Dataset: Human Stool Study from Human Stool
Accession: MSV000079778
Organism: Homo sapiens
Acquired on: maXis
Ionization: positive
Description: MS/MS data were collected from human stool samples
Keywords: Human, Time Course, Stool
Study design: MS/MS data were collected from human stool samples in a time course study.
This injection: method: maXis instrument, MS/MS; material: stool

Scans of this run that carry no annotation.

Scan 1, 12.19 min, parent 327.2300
mass=98.060, height=14 | mass=107.052, height=13 | mass=121.103, height=13 | mass=123.103, height=13 | mass=142.979, height=11 |
mass=151.118, height=11 | mass=167.048, height=12 | mass=169.101, height=13 | mass=171.140, height=12 | mass=172.999, height=11 |
mass=177.161, height=11 | mass=184.993, height=11 | mass=198.143, height=12 | mass=217.884, height=19 | mass=221.872, height=11 |
mass=230.152, height=12 | mass=231.118, height=11 | mass=239.183, height=13 | mass=240.877, height=20 | mass=285.137, height=13 |
mass=325.203, height=23 | mass=327.230, height=100

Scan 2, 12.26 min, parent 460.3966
mass=105.072, height=24 | mass=109.103, height=18 | mass=123.114, height=17 | mass=135.115, height=19 | mass=137.097, height=17 |
mass=149.097, height=18 | mass=165.092, height=100 | mass=185.130, height=16 | mass=193.198, height=14 | mass=199.148, height=14 |
mass=203.108, height=19 | mass=205.124, height=14 | mass=219.136, height=18 | mass=231.140, height=18 | mass=243.212, height=14 |
mass=369.352, height=33 | mass=401.328, height=25 | mass=427.349, height=27 | mass=443.368, height=73 | mass=444.378, height=33 |
mass=445.357, height=14 | mass=460.390, height=14

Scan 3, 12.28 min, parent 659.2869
mass=121.102, height=5 | mass=177.122, height=5 | mass=238.141, height=5 | mass=249.133, height=6 | mass=301.138, height=10 |
mass=301.226, height=6 | mass=335.257, height=14 | mass=337.248, height=5 | mass=343.178, height=6 | mass=378.269, height=5 |
mass=381.294, height=16 | mass=394.087, height=5 | mass=430.330, height=8 | mass=435.205, height=5 | mass=552.260, height=5 |
mass=637.303, height=6 | mass=638.307, height=6 | mass=639.329, height=6 | mass=640.533, height=7 | mass=648.618, height=6 |
mass=657.410, height=6 | mass=659.286, height=100

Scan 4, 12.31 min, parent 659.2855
mass=104.107, height=6 | mass=105.071, height=7 | mass=109.065, height=6 | mass=153.000, height=6 | mass=160.057, height=6 |
mass=175.148, height=10 | mass=236.243, height=6 | mass=301.134, height=13 | mass=335.256, height=14 | mass=336.259, height=7 |
mass=343.229, height=8 | mass=344.221, height=6 | mass=350.169, height=6 | mass=357.095, height=6 | mass=382.319, height=7 |
mass=413.107, height=8 | mass=419.753, height=8 | mass=428.141, height=7 | mass=567.593, height=6 | mass=583.237, height=6 |
mass=640.574, height=6 | mass=659.285, height=100

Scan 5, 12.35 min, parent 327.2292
mass=109.102, height=21 | mass=161.138, height=8 | mass=168.144, height=8 | mass=168.959, height=7 | mass=184.002, height=7 |
mass=189.021, height=7 | mass=204.183, height=9 | mass=215.925, height=8 | mass=220.877, height=11 | mass=228.901, height=11 |
mass=230.877, height=10 | mass=233.903, height=13 | mass=234.901, height=7 | mass=235.892, height=16 | mass=243.880, height=8 |
mass=253.254, height=10 | mass=256.892, height=9 | mass=264.903, height=8 | mass=271.160, height=7 | mass=312.090, height=8 |
mass=325.215, height=14 | mass=327.225, height=100

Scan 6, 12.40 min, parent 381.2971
mass=116.988, height=14 | mass=119.076, height=14 | mass=145.096, height=17 | mass=148.992, height=15 | mass=149.137, height=35 |
mass=152.978, height=15 | mass=167.071, height=15 | mass=173.134, height=16 | mass=179.037, height=14 | mass=185.061, height=26 |
mass=191.019, height=16 | mass=211.071, height=15 | mass=225.182, height=14 | mass=264.274, height=15 | mass=271.141, height=15 |
mass=273.256, height=17 | mass=289.147, height=16 | mass=340.264, height=19 | mass=343.226, height=18 | mass=362.101, height=14 |
mass=379.277, height=19 | mass=381.295, height=100

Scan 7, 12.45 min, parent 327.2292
mass=109.098, height=10 | mass=114.095, height=10 | mass=115.971, height=12 | mass=119.085, height=15 | mass=135.115, height=21 |
mass=137.132, height=15 | mass=139.112, height=10 | mass=141.003, height=10 | mass=143.921, height=11 | mass=147.117, height=14 |
mass=149.101, height=10 | mass=158.097, height=10 | mass=160.998, height=10 | mass=161.133, height=10 | mass=163.069, height=9 |
mass=180.178, height=16 | mass=183.014, height=11 | mass=211.150, height=18 | mass=253.077, height=10 | mass=272.134, height=10 |
mass=325.210, height=10 | mass=327.226, height=100

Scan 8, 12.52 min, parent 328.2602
mass=100.959, height=65 | mass=109.101, height=70 | mass=124.084, height=63 | mass=133.097, height=63 | mass=137.105, height=67 |
mass=139.119, height=69 | mass=146.068, height=69 | mass=153.970, height=65 | mass=159.013, height=64 | mass=167.101, height=69 |
mass=169.099, height=67 | mass=192.872, height=80 | mass=197.122, height=79 | mass=203.040, height=77 | mass=204.848, height=65 |
mass=230.869, height=82 | mass=235.053, height=69 | mass=243.881, height=73 | mass=263.891, height=63 | mass=281.280, height=100 |
mass=285.243, height=68 | mass=326.362, height=76

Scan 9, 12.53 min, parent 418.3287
mass=109.100, height=14 | mass=136.053, height=22 | mass=137.059, height=92 | mass=138.065, height=17 | mass=154.998, height=13 |
mass=161.130, height=12 | mass=163.075, height=12 | mass=165.089, height=11 | mass=167.012, height=19 | mass=169.031, height=12 |
mass=177.091, height=100 | mass=178.092, height=18 | mass=189.007, height=18 | mass=191.106, height=18 | mass=199.020, height=15 |
mass=255.211, height=19 | mass=269.089, height=12 | mass=337.176, height=12 | mass=339.174, height=20 | mass=400.336, height=29 |
mass=401.333, height=18 | mass=418.328, height=83

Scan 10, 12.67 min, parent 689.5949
mass=354.276, height=14 | mass=355.279, height=3 | mass=356.292, height=100 | mass=357.295, height=24 | mass=358.298, height=4

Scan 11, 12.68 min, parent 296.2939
mass=93.077, height=6 | mass=109.100, height=7 | mass=121.104, height=6 | mass=133.069, height=7 | mass=133.106, height=6 |
mass=137.101, height=6 | mass=139.121, height=9 | mass=142.117, height=6 | mass=147.119, height=8 | mass=157.005, height=6 |
mass=157.139, height=9 | mass=177.170, height=10 | mass=201.178, height=10 | mass=203.882, height=6 | mass=213.121, height=7 |
mass=220.868, height=6 | mass=225.185, height=6 | mass=254.090, height=6 | mass=255.289, height=6 | mass=256.262, height=11 |
mass=257.214, height=6 | mass=296.296, height=100

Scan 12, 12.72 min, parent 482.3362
mass=152.116, height=10 | mass=181.052, height=13 | mass=187.074, height=11 | mass=220.950, height=11 | mass=240.928, height=12 |
mass=256.925, height=12 | mass=263.965, height=10 | mass=270.963, height=11 | mass=272.956, height=17 | mass=280.946, height=16 |
mass=289.944, height=10 | mass=289.978, height=10 | mass=292.984, height=15 | mass=296.985, height=10 | mass=297.973, height=15 |
mass=310.963, height=12 | mass=316.989, height=13 | mass=319.259, height=55 | mass=333.013, height=10 | mass=367.031, height=12 |
mass=399.212, height=10 | mass=482.336, height=100
